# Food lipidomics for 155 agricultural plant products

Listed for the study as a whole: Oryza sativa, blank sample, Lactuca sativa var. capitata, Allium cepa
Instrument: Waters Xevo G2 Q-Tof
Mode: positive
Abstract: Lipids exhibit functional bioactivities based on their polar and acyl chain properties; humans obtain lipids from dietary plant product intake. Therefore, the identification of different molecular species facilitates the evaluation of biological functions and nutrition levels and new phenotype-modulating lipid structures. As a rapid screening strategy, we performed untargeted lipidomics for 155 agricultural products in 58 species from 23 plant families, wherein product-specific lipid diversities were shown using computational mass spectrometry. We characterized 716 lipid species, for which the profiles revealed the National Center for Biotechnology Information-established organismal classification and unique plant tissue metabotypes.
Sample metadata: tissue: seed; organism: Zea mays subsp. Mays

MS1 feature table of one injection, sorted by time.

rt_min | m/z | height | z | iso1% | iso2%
12.06 | 898.7772 | 7.0e2 | - | - | -
12.06 | 167.1083 | 6.2e2 | - | - | -
12.06 | 716.5206 | 5.5e2 | 1 | 48 | -
12.06 | 399.3492 | 1.2e3 | - | - | -
12.06 | 241.1053 | 9.2e2 | - | - | -
12.06 | 1044.9753 | 7.6e2 | - | - | -
12.07 | 267.1436 | 6.5e2 | - | - | -
12.07 | 449.3228 | 5.7e2 | - | - | -
12.07 | 195.1269 | 5.9e2 | - | - | -
12.08 | 149.9345 | 1.2e3 | - | - | -
12.08 | 129.1013 | 1.4e3 | - | - | -
12.08 | 239.1314 | 8.4e2 | - | - | -
12.08 | 117.0916 | 6.7e2 | - | - | -
12.08 | 213.1108 | 6.4e2 | - | - | -
12.08 | 149.9280 | 1.4e3 | - | - | -
12.08 | 1068.9737 | 1.1e3 | - | - | -
12.08 | 235.1646 | 8.9e2 | - | - | -
12.08 | 157.1296 | 7.5e2 | - | - | -
12.08 | 123.0813 | 6.5e2 | - | - | -
12.08 | 253.1443 | 5.9e2 | - | - | -
12.09 | 427.3776 | 2.1e3 | 1 | 32 | -
12.09 | 213.1473 | 6.7e2 | - | - | -
12.09 | 450.3426 | 6.5e2 | - | - | -
12.09 | 822.7311 | 5.6e2 | - | - | -
12.09 | 229.1380 | 5.5e2 | - | - | -
12.10 | 193.1422 | 1.3e3 | - | - | -
12.10 | 107.0695 | 8.3e2 | - | - | -
12.10 | 416.3713 | 6.3e2 | - | - | -
12.10 | 205.0883 | 6.0e2 | - | - | -
12.10 | 171.1499 | 1.2e3 | - | - | -
12.10 | 227.1269 | 1.1e3 | - | - | -
12.11 | 808.7371 | 5.8e2 | - | - | -
12.11 | 179.1275 | 6.3e2 | - | - | -
12.11 | 151.0970 | 1.3e3 | - | - | -
12.11 | 714.5033 | 1.2e3 | 1 | 67 | -
12.11 | 139.0470 | 5.5e2 | - | - | -
12.12 | 205.0850 | 7.7e2 | - | - | -
12.12 | 179.1066 | 7.1e2 | - | - | -
12.12 | 155.1075 | 6.8e2 | - | - | -
12.12 | 115.0767 | 5.6e2 | - | - | -
12.12 | 211.1317 | 9.5e2 | - | - | -
12.12 | 213.1135 | 6.7e2 | - | - | -
12.12 | 111.0930 | 5.7e2 | - | - | -
12.13 | 413.2578 | 5.9e2 | - | - | -
12.13 | 226.1825 | 1.3e3 | - | - | -
12.13 | 449.3394 | 1.0e3 | - | - | -
12.13 | 876.8092 | 5.7e2 | - | - | -
12.13 | 1004.9487 | 5.5e2 | - | - | -
12.14 | 1042.9771 | 1.8e3 | - | - | -
12.14 | 293.1713 | 8.1e2 | - | - | -
12.14 | 371.3233 | 7.4e2 | - | - | -
12.14 | 229.1968 | 6.8e2 | - | - | -
12.14 | 876.7921 | 6.6e2 | - | - | -
12.14 | 690.5060 | 1.4e3 | - | - | -
12.14 | 101.0580 | 9.0e2 | - | - | -
12.14 | 902.8226 | 6.7e2 | - | - | -
12.14 | 269.2453 | 6.0e2 | - | - | -
12.15 | 399.3452 | 1.2e3 | - | - | -
12.16 | 691.5070 | 5.6e2 | - | - | -
12.17 | 782.7041 | 5.5e2 | - | - | -
12.17 | 420.3176 | 2.1e3 | - | - | -
12.17 | 195.0960 | 5.8e2 | - | - | -
12.18 | 251.1837 | 1.9e3 | 1 | 22 | -
12.18 | 244.1883 | 1.0e3 | - | - | -
12.18 | 413.2666 | 7.6e2 | - | - | -
12.18 | 201.1120 | 6.3e2 | - | - | -
12.18 | 903.8185 | 5.6e2 | - | - | -
12.18 | 393.2858 | 7.2e2 | - | - | -
12.18 | 234.0565 | 6.2e2 | - | - | -
12.19 | 898.7759 | 1.1e3 | - | - | -
12.19 | 195.1236 | 7.2e2 | - | - | -
12.19 | 225.1095 | 6.2e2 | - | - | -
12.19 | 877.7965 | 5.8e2 | - | - | -
12.19 | 190.9584 | 1.6e3 | - | - | -
12.19 | 1096.0045 | 9.6e2 | - | - | -
12.20 | 874.7837 | 1.6e3 | - | - | -
12.20 | 898.7880 | 1.5e3 | 1 | 59 | -
12.20 | 449.3311 | 7.7e2 | - | - | -
12.20 | 185.1142 | 5.6e2 | - | - | -
12.20 | 485.4348 | 6.7e2 | - | - | -
12.20 | 857.7302 | 5.8e2 | - | - | -
12.20 | 211.1343 | 7.4e2 | - | - | -
12.21 | 421.3274 | 6.6e2 | - | - | -
12.22 | 188.9581 | 2.1e3 | - | - | -
12.22 | 227.1284 | 1.2e3 | - | - | -
12.22 | 413.2695 | 9.8e2 | - | - | -
12.23 | 901.7926 | 1.4e3 | - | - | -
12.23 | 876.7945 | 1.3e3 | - | - | -
12.23 | 449.3370 | 1.1e3 | - | - | -
12.23 | 260.1467 | 5.7e2 | - | - | -
12.23 | 1095.0048 | 9.7e2 | - | - | -
12.23 | 255.1606 | 5.7e2 | - | - | -
12.24 | 129.1026 | 1.9e3 | - | - | -
12.24 | 444.3983 | 1.0e3 | - | - | -
12.24 | 848.7588 | 7.2e2 | - | - | -
12.24 | 163.1315 | 5.6e2 | - | - | -
12.25 | 123.0809 | 8.0e2 | - | - | -
12.25 | 413.2643 | 7.4e2 | 1 | 29 | -
12.25 | 1069.0081 | 7.0e2 | - | - | -
12.25 | 183.1011 | 1.3e3 | - | - | -
12.26 | 255.1568 | 5.5e2 | - | - | -
12.26 | 872.7650 | 8.8e2 | - | - | -
12.27 | 1095.9962 | 1.2e3 | - | - | -
12.27 | 237.1683 | 5.4e2 | - | - | -
12.27 | 384.3484 | 8.2e2 | - | - | -
12.27 | 205.0843 | 7.9e2 | - | - | -
12.27 | 416.3728 | 5.8e2 | - | - | -
12.28 | 171.1524 | 8.1e2 | - | - | -
12.28 | 899.7831 | 6.0e2 | - | - | -
12.28 | 183.0975 | 1.0e3 | - | - | -
12.28 | 130.1600 | 6.1e2 | - | - | -
12.28 | 182.1886 | 5.6e2 | - | - | -
12.29 | 157.0859 | 7.7e2 | - | - | -
12.29 | 102.0899 | 7.6e2 | - | - | -
12.29 | 1094.9865 | 7.4e2 | - | - | -
12.29 | 207.1589 | 7.1e2 | - | - | -
12.29 | 444.4099 | 7.2e2 | - | - | -
12.29 | 691.5139 | 6.2e2 | - | - | -
12.29 | 237.1737 | 5.7e2 | - | - | -
12.30 | 151.0976 | 1.5e3 | - | - | -
12.30 | 237.1640 | 6.6e2 | - | - | -
12.30 | 244.1879 | 6.2e2 | - | - | -
12.30 | 167.1074 | 6.1e2 | - | - | -
12.30 | 715.5077 | 7.4e2 | - | - | -
12.31 | 900.7970 | 2.0e3 | - | - | -
12.31 | 898.7707 | 1.7e3 | - | - | -
12.31 | 902.8123 | 1.7e3 | - | - | -
12.31 | 876.7892 | 1.2e3 | 1 | 52 | -
12.31 | 117.0908 | 7.9e2 | - | - | -
12.31 | 874.7877 | 7.7e2 | - | - | -
12.31 | 149.0234 | 1.9e3 | - | - | -
12.31 | 193.1427 | 1.4e3 | - | - | -
12.31 | 444.4015 | 8.4e2 | - | - | -
12.31 | 716.5245 | 7.9e2 | - | - | -
12.31 | 197.1201 | 5.7e2 | - | - | -
12.31 | 477.3664 | 5.4e2 | - | - | -
12.32 | 201.1106 | 5.5e2 | - | - | -
12.33 | 151.0996 | 1.1e3 | - | - | -
12.33 | 211.1330 | 9.1e2 | - | - | -
12.33 | 309.2200 | 6.1e2 | - | - | -
12.33 | 449.3334 | 8.5e2 | - | - | -
12.34 | 898.7884 | 1.3e3 | - | - | -
12.34 | 876.8014 | 9.0e2 | - | - | -
12.34 | 450.3456 | 6.7e2 | - | - | -
12.34 | 239.1245 | 5.5e2 | - | - | -
12.35 | 444.4082 | 9.1e2 | - | - | -
12.35 | 413.2604 | 6.1e2 | - | - | -
12.35 | 115.0755 | 5.9e2 | - | - | -
12.35 | 293.1962 | 7.0e2 | - | - | -
12.35 | 257.1369 | 7.0e2 | - | - | -
12.35 | 155.1093 | 5.8e2 | - | - | -
12.36 | 902.7987 | 1.1e3 | - | - | -
12.36 | 877.8011 | 7.6e2 | - | - | -
12.36 | 171.1013 | 7.4e2 | - | - | -
12.36 | 399.3349 | 1.0e3 | - | - | -
12.36 | 195.1197 | 7.1e2 | - | - | -
12.36 | 267.1496 | 6.1e2 | - | - | -
12.37 | 227.1242 | 1.6e3 | - | - | -
12.37 | 237.1694 | 6.9e2 | - | - | -
12.37 | 857.7318 | 7.2e2 | - | - | -
12.37 | 213.1141 | 5.7e2 | - | - | -
12.38 | 169.0783 | 9.2e2 | - | - | -
12.38 | 898.7776 | 1.5e3 | - | - | -
12.38 | 899.7919 | 1.3e3 | - | - | -
12.38 | 901.8141 | 7.9e2 | - | - | -
12.38 | 903.8229 | 7.4e2 | - | - | -
12.38 | 213.1479 | 7.3e2 | - | - | -
12.38 | 309.2293 | 7.2e2 | - | - | -
12.39 | 193.1429 | 1.1e3 | - | - | -
12.39 | 144.9835 | 7.5e2 | - | - | -
12.39 | 101.0589 | 7.4e2 | - | - | -
12.39 | 293.2011 | 5.9e2 | - | - | -
12.40 | 428.3876 | 5.5e2 | - | - | -
12.40 | 413.2693 | 7.0e2 | - | - | -
12.41 | 225.1507 | 7.7e2 | - | - | -
12.41 | 716.5196 | 7.0e2 | - | - | -
12.42 | 227.1272 | 1.1e3 | - | - | -
12.42 | 167.0335 | 8.6e2 | - | - | -
12.42 | 156.1094 | 9.2e2 | - | - | -
12.42 | 157.0854 | 6.1e2 | - | - | -
12.43 | 171.1486 | 1.3e3 | - | - | -
12.43 | 237.1719 | 7.3e2 | - | - | -
12.43 | 213.1118 | 7.0e2 | - | - | -
12.43 | 205.0869 | 6.6e2 | - | - | -
12.43 | 123.0791 | 6.3e2 | - | - | -
12.43 | 239.1616 | 5.7e2 | - | - | -
12.43 | 103.1119 | 1.5e3 | - | - | -
12.43 | 371.3204 | 7.1e2 | - | - | -
12.43 | 207.1621 | 6.8e2 | - | - | -
12.43 | 517.2914 | 6.2e2 | - | - | -
12.43 | 129.1093 | 5.8e2 | - | - | -
12.44 | 279.1604 | 1.9e3 | - | - | -
12.44 | 102.0917 | 6.5e2 | - | - | -
12.44 | 714.5024 | 1.4e3 | - | - | -
12.44 | 441.2919 | 6.1e2 | - | - | -
12.44 | 262.1644 | 6.0e2 | - | - | -
12.45 | 201.1099 | 8.7e2 | - | - | -
12.45 | 858.7371 | 6.8e2 | - | - | -
12.45 | 155.1093 | 6.7e2 | - | - | -
12.45 | 393.2942 | 5.7e2 | - | - | -
